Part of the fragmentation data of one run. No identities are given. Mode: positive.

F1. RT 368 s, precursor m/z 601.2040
#	ProductMz	int [%]
1	121.0996	7
2	171.1140	6
3	233.0787	43
4	234.0784	7
5	381.0945	32
6	382.0971	15
7	479.1698	12
8	599.3556	7
9	599.4180	8
10	601.2035	100

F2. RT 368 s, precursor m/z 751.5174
#	ProductMz	int [%]
1	137.1012	2
2	167.1098	2
3	245.1340	2
4	263.2045	2
5	267.1345	2
6	380.2373	2
7	747.4376	2
8	749.4446	5
9	749.4841	5
10	751.5178	100

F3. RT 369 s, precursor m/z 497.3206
#	ProductMz	int [%]
1	107.0846	3
2	109.0608	3
3	125.0960	2
4	181.1562	2
5	217.1393	3
6	337.2716	2
7	479.3719	4
8	480.3768	4
9	495.3427	4
10	497.3196	100

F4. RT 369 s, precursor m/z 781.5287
#	ProductMz	int [%]
1	155.1091	11
2	184.0790	11
3	283.0134	20
4	283.0363	9
5	291.1623	10
6	425.2586	12
7	435.2332	13
8	778.5125	11
9	779.4249	22
10	781.5259	100

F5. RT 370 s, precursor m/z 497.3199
#	ProductMz	int [%]
1	107.0867	3
2	147.1176	3
3	191.1056	3
4	217.1449	3
5	337.2707	4
6	353.2589	2
7	392.2624	2
8	479.3745	3
9	495.3387	6
10	497.3199	100

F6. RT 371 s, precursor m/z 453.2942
#	ProductMz	int [%]
1	107.0827	3
2	109.0610	3
3	133.0983	2
4	296.1891	2
5	319.2478	2
6	397.3399	3
7	450.2852	3
8	450.7850	3
9	451.2999	2
10	453.2932	100

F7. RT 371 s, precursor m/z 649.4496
#	ProductMz	int [%]
1	107.0854	3
2	123.0800	3
3	158.1116	2
4	197.0515	2
5	251.1082	2
6	531.3777	2
7	646.0464	2
8	646.4146	2
9	647.4150	7
10	649.4501	100

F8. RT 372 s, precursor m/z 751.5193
#	ProductMz	int [%]
1	171.1007	3
2	179.1068	2
3	345.2089	2
4	378.2111	2
5	439.2189	2
6	563.3558	2
7	747.4465	2
8	748.4518	3
9	749.4474	6
10	751.5175	100

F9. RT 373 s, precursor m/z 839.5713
#	ProductMz	int [%]
1	173.1319	1
2	184.0739	2
3	187.1443	1
4	189.1301	1
5	301.1640	1
6	309.2077	1
7	835.4695	2
8	837.4681	2
9	837.5280	2
10	839.5720	100

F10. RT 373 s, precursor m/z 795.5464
#	ProductMz	int [%]
1	109.1006	1
2	125.0937	1
3	135.1180	1
4	147.1178	2
5	163.1078	1
6	184.0719	2
7	463.2936	1
8	643.4019	1
9	793.4564	2
10	795.5467	100

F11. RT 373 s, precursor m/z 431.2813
#	ProductMz	int [%]
1	95.0843	5
2	107.0895	4
3	193.1145	5
4	387.2773	5
5	411.3535	5
6	428.2846	5
7	428.7771	7
8	429.3125	21
9	429.3698	5
10	431.2805	100

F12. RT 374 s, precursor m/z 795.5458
#	ProductMz	int [%]
1	125.0920	1
2	165.0942	1
3	275.1991	1
4	367.2082	1
5	463.2776	1
6	597.3422	1
7	791.5146	1
8	792.4326	1
9	793.5112	1
10	795.5446	100

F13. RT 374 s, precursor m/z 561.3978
#	ProductMz	int [%]
1	125.0994	2
2	227.1227	2
3	293.1724	2
4	343.1870	2
5	361.1953	2
6	375.2134	2
7	547.3555	3
8	548.3771	1
9	559.3627	4
10	561.3976	100

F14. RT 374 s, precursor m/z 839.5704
#	ProductMz	int [%]
1	123.0785	2
2	165.1277	3
3	171.1069	2
4	173.0982	3
5	228.1305	3
6	405.3189	2
7	499.3154	3
8	837.4959	4
9	837.5624	4
10	839.5699	100

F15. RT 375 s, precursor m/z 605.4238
#	ProductMz	int [%]
1	125.0920	17
2	143.0840	17
3	373.1249	14
4	417.2596	16
5	567.3444	18
6	589.3933	16
7	602.3454	18
8	603.3515	38
9	603.3912	57
10	605.4193	100

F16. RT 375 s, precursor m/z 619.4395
#	ProductMz	int [%]
1	121.0987	1
2	135.1177	1
3	171.1233	1
4	217.1477	1
5	321.2313	1
6	365.1344	1
7	503.3327	1
8	617.3804	3
9	617.4158	2
10	619.4384	100

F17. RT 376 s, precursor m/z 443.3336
#	ProductMz	int [%]
1	105.0680	4
2	106.0766	4
3	107.0891	4
4	130.0803	4
5	147.0789	5
6	165.0878	5
7	231.2149	4
8	251.2047	4
9	441.3161	6
10	443.3329	100

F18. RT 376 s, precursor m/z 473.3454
#	ProductMz	int [%]
1	107.0868	2
2	132.0931	1
3	165.0523	1
4	174.1044	2
5	187.1527	1
6	206.1108	1
7	278.1911	1
8	335.1524	1
9	369.7525	1
10	473.3460	100

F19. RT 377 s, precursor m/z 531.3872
#	ProductMz	int [%]
1	107.0833	1
2	143.0840	2
3	159.1196	2
4	161.1301	1
5	415.2844	3
6	431.2790	1
7	445.2972	2
8	473.3428	2
9	529.3491	6
10	531.3864	100

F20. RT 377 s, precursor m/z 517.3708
#	ProductMz	int [%]
1	91.0520	6
2	122.9043	6
3	181.0922	8
4	227.1272	7
5	291.2086	7
6	468.2267	6
7	514.3374	6
8	514.3697	6
9	515.3701	38
10	517.3710	100

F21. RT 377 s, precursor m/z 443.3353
#	ProductMz	int [%]
1	51.9444	3
2	137.0991	3
3	147.1138	2
4	165.0908	4
5	227.0613	3
6	228.1052	2
7	385.2407	3
8	427.2914	3
9	441.3186	3
10	443.3349	100

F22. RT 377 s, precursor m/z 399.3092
#	ProductMz	int [%]
1	105.0694	9
2	118.0849	7
3	134.0544	7
4	141.9374	7
5	147.0574	7
6	147.1118	7
7	155.0832	8
8	176.8756	8
9	204.1713	7
10	399.3090	100

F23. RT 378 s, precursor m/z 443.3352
#	ProductMz	int [%]
1	119.0826	2
2	157.1030	2
3	161.1313	3
4	209.1394	2
5	257.1683	2
6	274.1923	3
7	294.1717	2
8	381.3261	3
9	441.2518	2
10	443.3361	100

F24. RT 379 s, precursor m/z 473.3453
#	ProductMz	int [%]
1	132.0565	8
2	147.1176	11
3	149.1413	8
4	177.1666	8
5	199.1477	10
6	213.1906	9
7	273.1988	9
8	342.6714	9
9	471.3417	9
10	473.3432	100

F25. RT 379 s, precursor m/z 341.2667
#	ProductMz	int [%]
1	93.0686	9
2	105.0694	11
3	108.0519	8
4	169.1055	8
5	191.1093	9
6	192.1856	10
7	213.0454	9
8	251.1324	11
9	329.1255	8
10	341.2664	100

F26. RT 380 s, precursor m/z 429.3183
#	ProductMz	int [%]
1	105.0694	10
2	107.0852	16
3	131.0870	10
4	160.1206	10
5	197.1351	9
6	229.0912	9
7	245.1589	10
8	256.2124	10
9	283.2283	9
10	429.3211	100

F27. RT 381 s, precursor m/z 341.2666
#	ProductMz	int [%]
1	82.9197	8
2	105.0347	31
3	113.0275	9
4	135.0854	9
5	140.9960	9
6	163.0807	19
7	165.0419	8
8	195.0300	10
9	241.1588	11
10	341.2654	100

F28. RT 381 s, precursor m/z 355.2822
#	ProductMz	int [%]
1	121.0610	10
2	140.1402	12
3	146.1039	12
4	149.0923	13
5	164.9959	9
6	167.0740	11
7	189.0886	11
8	202.0852	11
9	257.1107	12
10	355.2816	100

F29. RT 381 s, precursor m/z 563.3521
#	ProductMz	int [%]
1	211.0973	10
2	261.1106	13
3	319.2259	17
4	325.1973	29
5	326.2039	11
6	383.3309	10
7	561.3376	32
8	561.3929	10
9	561.8499	9
10	563.3546	100

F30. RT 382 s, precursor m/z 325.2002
#	ProductMz	int [%]
1	105.0694	12
2	119.0809	12
3	121.0572	14
4	185.1013	12
5	186.1256	12
6	197.1323	13
7	231.2121	12
8	289.0104	14
9	295.0147	14
10	325.2000	100

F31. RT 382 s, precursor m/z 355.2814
#	ProductMz	int [%]
1	45.0080	9
2	137.1246	9
3	139.1134	10
4	146.0919	10
5	147.0139	11
6	149.0851	9
7	159.1133	10
8	190.9829	11
9	222.8826	9
10	355.2829	100

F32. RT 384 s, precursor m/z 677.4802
#	ProductMz	int [%]
1	143.0880	5
2	171.1013	5
3	184.0756	5
4	325.1968	10
5	333.1596	5
6	376.2450	7
7	493.3267	7
8	663.4146	6
9	675.4093	11
10	677.4821	100

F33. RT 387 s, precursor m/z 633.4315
#	ProductMz	int [%]
1	145.0957	10
2	147.1203	9
3	190.1423	9
4	265.1409	8
5	317.1815	17
6	335.1758	11
7	473.2846	9
8	630.4296	10
9	631.4153	24
10	633.4312	100

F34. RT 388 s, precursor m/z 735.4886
#	ProductMz	int [%]
1	105.0692	9
2	151.0775	8
3	217.1221	8
4	349.1541	8
5	507.2746	9
6	731.4619	10
7	732.4633	13
8	733.4517	19
9	733.4652	11
10	735.4843	100

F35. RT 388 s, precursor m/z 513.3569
#	ProductMz	int [%]
1	121.0995	58
2	170.1075	47
3	171.1149	69
4	187.1506	58
5	191.1812	59
6	231.1402	43
7	453.3310	45
8	497.3659	53
9	511.3336	73
10	513.3513	100

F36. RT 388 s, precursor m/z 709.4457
#	ProductMz	int [%]
1	151.1118	8
2	191.1062	6
3	227.1266	6
4	255.2411	7
5	277.1785	7
6	521.3448	8
7	705.4417	11
8	706.4426	10
9	707.4901	100
10	709.4441	35

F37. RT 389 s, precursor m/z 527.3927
#	ProductMz	int [%]
1	153.0935	8
2	167.1099	4
3	193.1212	4
4	243.0896	5
5	317.1935	5
6	329.2011	4
7	431.2684	5
8	437.5001	5
9	525.3529	8
10	527.3903	100

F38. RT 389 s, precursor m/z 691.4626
#	ProductMz	int [%]
1	184.0704	7
2	193.1184	7
3	291.1936	7
4	347.1768	6
5	361.1924	8
6	520.3677	7
7	575.3232	7
8	688.4218	10
9	689.4564	12
10	691.4575	100

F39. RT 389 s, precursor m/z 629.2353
#	ProductMz	int [%]
1	121.0986	15
2	135.1138	15
3	147.1151	16
4	261.1067	40
5	311.2681	16
6	317.1687	42
7	325.1984	22
8	409.1313	44
9	507.2012	17
10	629.2361	100

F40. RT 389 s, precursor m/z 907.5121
#	ProductMz	int [%]
1	119.0852	31
2	265.0038	29
3	283.0179	100
4	629.4674	35
5	647.4850	87
6	648.4851	60
7	904.5759	38
8	905.5414	43
9	905.6063	33
10	907.5253	78

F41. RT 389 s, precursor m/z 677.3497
#	ProductMz	int [%]
1	125.0026	10
2	171.1009	13
3	184.0736	47
4	185.0761	10
5	351.2141	10
6	405.2311	10
7	557.3979	19
8	675.4390	31
9	675.4691	22
10	677.3483	100

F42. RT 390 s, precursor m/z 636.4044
#	ProductMz	int [%]
1	317.1716	15
2	339.2539	15
3	633.3317	25
4	633.3849	16
5	633.4353	44
6	634.3317	11
7	634.3491	18
8	634.3929	11
9	634.4373	28
10	636.4052	100

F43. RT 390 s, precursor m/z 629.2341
#	ProductMz	int [%]
1	109.1002	12
2	135.1139	14
3	191.1721	13
4	261.1096	52
5	262.1060	13
6	317.1699	25
7	409.1277	46
8	410.1300	26
9	627.4266	19
10	629.2308	100

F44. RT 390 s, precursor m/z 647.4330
#	ProductMz	int [%]
1	109.0978	5
2	119.0833	5
3	125.0962	6
4	147.1232	4
5	184.0750	11
6	419.2228	7
7	531.3570	7
8	614.3982	9
9	645.4084	9
10	647.4315	100

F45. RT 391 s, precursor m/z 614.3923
#	ProductMz	int [%]
1	133.1017	9
2	151.1141	14
3	233.1543	9
4	293.2076	8
5	409.3434	8
6	441.2758	8
7	611.3863	15
8	611.4243	9
9	612.4298	8
10	614.3928	100

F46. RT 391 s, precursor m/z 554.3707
#	ProductMz	int [%]
1	239.1270	18
2	273.1705	8
3	283.1490	11
4	371.2252	8
5	418.2179	8
6	493.3249	8
7	499.3588	9
8	551.3348	60
9	552.3361	55
10	554.3698	100

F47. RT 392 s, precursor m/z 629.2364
#	ProductMz	int [%]
1	261.1098	36
2	262.1147	7
3	287.0840	8
4	317.1661	5
5	388.2523	7
6	409.1260	32
7	410.1274	11
8	507.2007	8
9	627.4219	10
10	629.2364	100

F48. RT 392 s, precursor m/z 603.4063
#	ProductMz	int [%]
1	145.1040	3
2	163.0744	5
3	191.1064	5
4	235.1685	3
5	307.1871	4
6	504.2950	3
7	570.8685	5
8	600.4238	4
9	601.3926	8
10	603.4028	100

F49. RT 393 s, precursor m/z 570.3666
#	ProductMz	int [%]
1	133.1004	5
2	223.1645	6
3	275.1634	9
4	509.3581	5
5	512.3379	6
6	567.3337	6
7	567.3798	6
8	568.3158	5
9	568.3691	5
10	570.3652	100

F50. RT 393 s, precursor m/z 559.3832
#	ProductMz	int [%]
1	97.0604	7
2	165.0818	6
3	177.0907	6
4	277.1733	4
5	315.1567	4
6	431.2790	5
7	525.3418	5
8	541.7390	5
9	557.3578	15
10	559.3802	100

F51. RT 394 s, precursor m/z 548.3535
#	ProductMz	int [%]
1	133.0820	3
2	159.1172	3
3	166.0918	3
4	249.1068	3
5	261.1129	3
6	417.2672	3
7	545.3466	19
8	545.4899	3
9	546.3466	18
10	548.3526	100

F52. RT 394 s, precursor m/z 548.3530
#	ProductMz	int [%]
1	187.1389	4
2	227.1306	3
3	233.1156	3
4	319.1913	3
5	363.2153	3
6	545.3445	11
7	546.3468	19
8	546.3935	10
9	546.7952	4
10	548.3529	100

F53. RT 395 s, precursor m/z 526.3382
#	ProductMz	int [%]
1	121.1014	3
2	191.1063	3
3	223.1268	3
4	227.1235	2
5	267.1612	3
6	329.2035	2
7	387.2477	4
8	523.3707	3
9	524.3544	3
10	526.3395	100

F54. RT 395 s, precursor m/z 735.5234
#	ProductMz	int [%]
1	171.0980	4
2	184.0778	3
3	191.0989	3
4	257.1868	3
5	347.2688	3
6	417.2128	3
7	435.2337	3
8	507.3746	3
9	733.4624	6
10	735.5217	100

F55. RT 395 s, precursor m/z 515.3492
#	ProductMz	int [%]
1	124.0905	27
2	154.0963	27
3	225.1112	33
4	227.1236	47
5	279.1507	42
6	313.2846	36
7	361.2420	35
8	377.2177	37
9	473.3686	28
10	513.3523	100

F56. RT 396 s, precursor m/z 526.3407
#	ProductMz	int [%]
1	168.1705	3
2	171.1077	3
3	201.1633	7
4	329.2085	3
5	387.2494	4
6	413.2626	4
7	419.2897	3
8	467.3141	4
9	524.3683	6
10	526.3393	100

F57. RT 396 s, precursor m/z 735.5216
#	ProductMz	int [%]
1	107.0853	4
2	125.0984	3
3	219.0956	2
4	437.2133	2
5	532.3446	2
6	547.3577	3
7	731.4871	2
8	733.4279	5
9	733.4757	6
10	735.5220	100

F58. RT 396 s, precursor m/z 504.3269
#	ProductMz	int [%]
1	105.0699	3
2	137.1360	2
3	233.1101	2
4	235.1269	2
5	293.2103	2
6	501.3286	3
7	501.3459	3
8	502.3231	2
9	502.3611	2
10	504.3266	100

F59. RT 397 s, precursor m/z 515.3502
#	ProductMz	int [%]
1	165.0869	20
2	165.1260	15
3	193.1818	14
4	217.1396	18
5	265.1111	17
6	398.2793	15
7	399.2850	22
8	403.2870	19
9	483.3152	22
10	513.3529	100

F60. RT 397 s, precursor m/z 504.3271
#	ProductMz	int [%]
1	229.1993	5
2	233.1117	7
3	250.1467	5
4	273.1833	12
5	293.2124	11
6	443.3002	5
7	501.3468	10
8	501.3810	10
9	502.3466	8
10	504.3272	100

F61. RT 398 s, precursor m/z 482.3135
#	ProductMz	int [%]
1	161.1298	3
2	201.1628	3
3	285.2359	3
4	389.3123	3
5	407.3236	3
6	449.3394	4
7	467.3574	4
8	479.3030	3
9	479.3468	4
10	482.3143	100

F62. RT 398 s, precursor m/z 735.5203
#	ProductMz	int [%]
1	353.2272	6
2	417.2328	7
3	433.2220	8
4	434.2573	6
5	529.3556	7
6	547.3525	9
7	547.3650	7
8	718.4530	6
9	733.4589	17
10	735.5205	100

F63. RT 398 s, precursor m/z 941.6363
#	ProductMz	int [%]
1	105.0713	6
2	273.1819	5
3	297.9211	4
4	331.1918	5
5	427.2312	4
6	615.4061	4
7	725.4341	4
8	938.5629	5
9	939.6019	4
10	941.6348	100

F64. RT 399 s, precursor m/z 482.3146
#	ProductMz	int [%]
1	109.1009	7
2	123.1163	8
3	151.1113	12
4	175.1550	10
5	201.1643	13
6	227.1268	7
7	247.1692	10
8	479.3304	10
9	480.3359	15
10	482.3113	100

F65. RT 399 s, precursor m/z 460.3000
#	ProductMz	int [%]
1	123.0805	3
2	125.1163	2
3	187.1520	2
4	189.0884	3
5	229.2125	3
6	265.9472	3
7	435.2981	2
8	442.3326	4
9	450.7335	2
10	460.3010	100

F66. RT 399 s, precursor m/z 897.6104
#	ProductMz	int [%]
1	337.2374	3
2	365.1320	3
3	389.2274	4
4	441.2280	3
5	461.3197	3
6	587.3809	3
7	894.5549	3
8	895.5325	4
9	895.6115	5
10	897.6107	100

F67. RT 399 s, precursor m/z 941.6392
#	ProductMz	int [%]
1	311.2574	15
2	331.1677	17
3	440.2826	16
4	489.3046	16
5	529.3626	14
6	631.4142	14
7	937.6246	13
8	939.5319	21
9	939.5901	44
10	941.6395	100

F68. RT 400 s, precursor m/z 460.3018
#	ProductMz	int [%]
1	95.0853	5
2	105.0702	6
3	147.9436	5
4	205.1213	6
5	343.2316	5
6	415.3850	5
7	458.2880	5
8	458.3531	6
9	458.7999	6
10	460.3007	100

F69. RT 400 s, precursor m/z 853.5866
#	ProductMz	int [%]
1	184.0742	3
2	217.1634	2
3	421.2152	2
4	427.2097	2
5	527.2779	2
6	811.4778	2
7	850.5789	2
8	851.5261	5
9	851.5937	2
10	853.5867	100

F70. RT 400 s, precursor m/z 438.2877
#	ProductMz	int [%]
1	121.1020	4
2	157.1044	7
3	169.1163	4
4	173.1400	5
5	232.1836	4
6	270.1179	4
7	421.6620	4
8	435.3012	6
9	436.3067	4
10	438.2897	100

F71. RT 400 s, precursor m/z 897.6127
#	ProductMz	int [%]
1	147.0862	5
2	153.0897	6
3	245.1477	5
4	307.1875	6
5	351.2192	5
6	893.5897	6
7	894.5474	8
8	894.6193	6
9	895.5624	7
10	897.6140	100

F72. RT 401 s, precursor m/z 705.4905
#	ProductMz	int [%]
1	151.1095	14
2	184.0746	18
3	461.3202	13
4	545.3430	13
5	547.3598	13
6	578.3370	14
7	701.9393	14
8	703.4513	21
9	703.4581	36
10	705.4827	100

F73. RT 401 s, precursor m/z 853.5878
#	ProductMz	int [%]
1	125.0960	4
2	227.1231	3
3	241.1592	3
4	283.0146	2
5	509.3503	3
6	850.5317	3
7	851.4451	2
8	851.5388	8
9	851.5821	5
10	853.5880	100

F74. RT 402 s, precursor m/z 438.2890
#	ProductMz	int [%]
1	166.0887	9
2	168.0859	8
3	169.1290	10
4	195.1024	9
5	285.2335	8
6	294.2538	8
7	416.2979	9
8	435.2759	14
9	436.3119	11
10	438.2889	100

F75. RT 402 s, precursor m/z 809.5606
#	ProductMz	int [%]
1	125.0000	1
2	184.0748	7
3	185.0747	2
4	267.1551	1
5	617.4352	1
6	625.4261	1
7	806.4828	1
8	806.5555	2
9	807.5458	2
10	809.5604	100

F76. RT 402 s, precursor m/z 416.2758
#	ProductMz	int [%]
1	159.1134	10
2	193.0912	8
3	263.7893	9
4	285.2234	8
5	345.2497	8
6	365.3229	9
7	409.3607	9
8	413.3230	9
9	413.7539	10
10	416.2734	100

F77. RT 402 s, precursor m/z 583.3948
#	ProductMz	int [%]
1	201.1422	5
2	211.1025	10
3	211.1333	7
4	249.1608	6
5	256.2613	9
6	317.1758	7
7	345.2016	5
8	581.3558	11
9	581.4005	12
10	583.3929	100

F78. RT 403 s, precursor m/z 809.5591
#	ProductMz	int [%]
1	184.0730	13
2	213.1220	2
3	479.3401	2
4	805.5113	2
5	805.5196	2
6	806.4847	2
7	806.5474	2
8	807.4579	2
9	807.5296	5
10	809.5588	100

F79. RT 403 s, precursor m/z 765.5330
#	ProductMz	int [%]
1	203.1352	1
2	277.1735	1
3	295.1385	1
4	437.2752	1
5	491.3268	1
6	621.3387	1
7	761.5215	1
8	762.8149	1
9	763.4927	2
10	765.5323	100

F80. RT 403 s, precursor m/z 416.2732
#	ProductMz	int [%]
1	173.1268	13
2	223.1170	15
3	245.2335	13
4	278.2040	14
5	400.2820	12
6	403.6828	16
7	413.2625	22
8	414.3300	13
9	414.3762	14
10	416.2756	100

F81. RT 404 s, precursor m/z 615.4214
#	ProductMz	int [%]
1	96.0931	31
2	109.1003	46
3	161.0944	33
4	169.1054	37
5	217.0812	45
6	337.2399	52
7	583.4025	49
8	612.3932	32
9	613.4001	68
10	615.4164	100

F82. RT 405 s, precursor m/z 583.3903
#	ProductMz	int [%]
1	143.0718	7
2	168.1111	8
3	211.0980	9
4	245.1678	7
5	275.1211	7
6	377.1837	8
7	415.2870	8
8	483.3763	10
9	581.3566	29
10	583.3889	100

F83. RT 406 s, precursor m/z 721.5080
#	ProductMz	int [%]
1	105.0679	1
2	107.0867	1
3	210.1326	1
4	369.2478	1
5	419.2340	1
6	465.3294	1
7	718.4571	1
8	718.5082	1
9	719.4413	2
10	721.5069	100

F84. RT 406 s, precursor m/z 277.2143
#	ProductMz	int [%]
1	86.0321	12
2	121.0825	14
3	134.0619	28
4	135.0715	15
5	150.0523	34
6	151.0654	100
7	152.0668	12
8	166.0867	34
9	167.0840	14
10	249.1352	12

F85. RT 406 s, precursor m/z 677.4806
#	ProductMz	int [%]
1	187.1086	1
2	193.1222	1
3	211.1011	1
4	317.1768	1
5	353.1677	1
6	365.1335	2
7	491.3148	1
8	674.4136	1
9	675.4251	2
10	677.4803	100

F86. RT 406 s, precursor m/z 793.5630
#	ProductMz	int [%]
1	184.0712	12
2	193.1204	5
3	249.1446	4
4	395.2479	6
5	721.5134	8
6	722.5040	5
7	773.5258	5
8	791.4803	9
9	791.5337	5
10	793.5616	100

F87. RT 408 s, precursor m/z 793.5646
#	ProductMz	int [%]
1	107.0834	3
2	184.0716	7
3	305.1687	3
4	417.2215	2
5	465.3293	6
6	511.3195	2
7	789.4634	2
8	790.5000	3
9	791.5206	4
10	793.5653	100

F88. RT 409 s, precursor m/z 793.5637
#	ProductMz	int [%]
1	107.0815	2
2	184.0696	4
3	197.1113	2
4	365.1497	2
5	505.3365	2
6	678.4482	2
7	735.4319	2
8	789.5041	2
9	791.5263	3
10	793.5637	100

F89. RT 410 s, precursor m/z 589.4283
#	ProductMz	int [%]
1	107.0454	1
2	109.1002	1
3	317.1719	1
4	318.1754	1
5	411.3606	8
6	412.3618	3
7	413.3656	1
8	473.3168	1
9	587.4023	1
10	589.4279	100

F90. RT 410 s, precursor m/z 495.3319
#	ProductMz	int [%]
1	99.0412	15
2	107.0515	12
3	110.0640	13
4	173.0796	13
5	253.0990	12
6	264.9783	13
7	326.1985	13
8	413.3174	22
9	493.3127	21
10	495.3319	100

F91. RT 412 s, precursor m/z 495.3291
#	ProductMz	int [%]
1	95.0841	12
2	119.0830	21
3	159.1081	12
4	171.0972	13
5	261.1021	13
6	302.1717	14
7	413.3233	31
8	414.3196	18
9	493.3363	26
10	495.3270	100

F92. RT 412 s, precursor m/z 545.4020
#	ProductMz	int [%]
1	46.0708	1
2	105.0918	1
3	109.1024	2
4	163.1137	1
5	233.1107	1
6	247.1322	1
7	526.2906	1
8	543.3436	1
9	543.3747	2
10	545.4020	100

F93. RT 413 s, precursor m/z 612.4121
#	ProductMz	int [%]
1	203.0514	11
2	293.1696	6
3	315.1571	11
4	317.1723	11
5	423.3214	7
6	569.3823	8
7	609.3862	12
8	609.4269	10
9	610.4005	7
10	612.4116	100

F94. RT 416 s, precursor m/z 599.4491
#	ProductMz	int [%]
1	142.9414	3
2	173.1271	3
3	249.1041	3
4	317.1716	3
5	447.2949	3
6	483.3560	7
7	536.3798	3
8	563.3798	3
9	597.4046	5
10	599.4484	100

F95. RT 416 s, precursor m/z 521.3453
#	ProductMz	int [%]
1	147.1167	12
2	173.1361	11
3	211.0909	14
4	226.2829	13
5	228.0092	13
6	251.1527	11
7	518.7910	13
8	519.3214	14
9	519.3638	22
10	521.3444	100

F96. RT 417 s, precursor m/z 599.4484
#	ProductMz	int [%]
1	119.0941	11
2	329.1673	10
3	349.2649	15
4	447.2883	11
5	505.3486	18
6	531.3627	12
7	596.4017	11
8	597.3183	11
9	597.4154	16
10	599.4431	100

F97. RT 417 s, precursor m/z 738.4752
#	ProductMz	int [%]
1	107.0868	4
2	523.3456	5
3	715.7050	4
4	734.4817	6
5	735.3903	50
6	735.4728	9
7	735.9786	5
8	736.3959	19
9	736.4814	9
10	738.4746	100

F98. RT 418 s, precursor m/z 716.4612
#	ProductMz	int [%]
1	227.1367	3
2	401.2260	2
3	467.3322	3
4	633.4438	3
5	634.4557	3
6	713.4399	9
7	713.4571	8
8	714.4539	4
9	714.5265	3
10	716.4619	100

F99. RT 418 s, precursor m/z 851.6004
#	ProductMz	int [%]
1	185.0770	2
2	343.2092	2
3	447.2835	2
4	512.9691	2
5	563.3576	2
6	601.4204	2
7	769.8421	2
8	848.5600	2
9	849.5573	4
10	851.6036	100

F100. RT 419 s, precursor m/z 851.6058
#	ProductMz	int [%]
1	131.0869	1
2	135.0806	1
3	159.1155	1
4	387.2282	2
5	525.3144	1
6	711.4060	2
7	779.4219	1
8	848.6530	1
9	849.5485	3
10	851.6043	100

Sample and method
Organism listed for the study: Homo sapiens
Acquired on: maXis
Study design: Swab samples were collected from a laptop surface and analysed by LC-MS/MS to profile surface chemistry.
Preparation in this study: Swabs of laptop surface extracted and analysed by LC-MS/MS on a Bruker maXis instrument.
Material: laptop surface swab
Setting: laptop surface
Project: laptop v3
Keywords: Laptop
Accession: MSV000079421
